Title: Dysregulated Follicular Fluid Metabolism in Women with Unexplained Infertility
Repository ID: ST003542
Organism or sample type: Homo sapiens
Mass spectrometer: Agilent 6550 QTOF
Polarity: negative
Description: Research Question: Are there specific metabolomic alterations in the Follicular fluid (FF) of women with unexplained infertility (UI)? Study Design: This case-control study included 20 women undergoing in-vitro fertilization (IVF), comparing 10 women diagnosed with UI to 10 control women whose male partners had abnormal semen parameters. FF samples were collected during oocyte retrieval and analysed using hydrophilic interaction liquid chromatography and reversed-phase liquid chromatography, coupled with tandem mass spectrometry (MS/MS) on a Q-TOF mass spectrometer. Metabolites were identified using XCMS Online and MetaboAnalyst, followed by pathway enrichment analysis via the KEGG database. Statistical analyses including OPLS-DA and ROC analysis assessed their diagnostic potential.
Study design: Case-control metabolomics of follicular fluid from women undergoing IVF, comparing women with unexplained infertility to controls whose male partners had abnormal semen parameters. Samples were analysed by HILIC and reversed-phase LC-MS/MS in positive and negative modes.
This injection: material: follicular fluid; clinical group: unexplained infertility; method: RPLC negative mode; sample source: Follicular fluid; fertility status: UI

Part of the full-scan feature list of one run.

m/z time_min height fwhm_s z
266.979 2.32 5.4e2 14 -
306.994 2.32 4.7e2 16 -
210.895 2.37 8.8e2 38 -
228.840 2.37 8.5e2 15 -
215.006 2.37 8.0e2 16 -
264.988 2.37 5.9e2 22 -
256.951 2.37 4.6e2 31 -
126.900 2.37 4.5e2 27 -
281.243 2.37 3.9e2 75 -
140.915 2.39 8.7e2 41 -
159.841 2.39 7.7e2 18 -
230.836 2.39 6.9e2 25 -
296.902 2.39 6.4e2 86 -
196.940 2.39 3.8e2 11 -
246.048 2.39 3.6e2 8 -
262.012 2.39 3.1e2 16 -
234.927 2.41 1.1e3 60 -
218.981 2.41 6.7e2 10 -
210.931 2.41 5.3e2 8 -
268.981 2.41 4.8e2 16 -
203.828 2.41 3.9e2 11 -
140.950 2.41 3.8e2 6 -
264.983 2.42 6.1e2 13 -
248.993 2.42 5.0e2 30 -
220.839 2.44 1.1e3 15 -
152.975 2.44 6.6e2 13 -
352.995 2.44 5.3e2 11 -
318.995 2.44 4.8e2 25 -
358.989 2.44 4.2e2 14 -
185.115 2.44 4.1e2 11 -
331.911 2.44 4.1e2 29 -
111.005 2.44 3.1e2 8 -
228.986 2.46 6.5e2 48 -
266.983 2.46 6.3e2 25 -
260.925 2.46 5.2e2 13 -
214.850 2.46 4.0e2 18 -
331.914 2.47 6.0e2 45 -
254.982 2.47 5.7e2 20 -
276.983 2.47 5.1e2 17 -
320.736 2.47 4.8e2 13 -
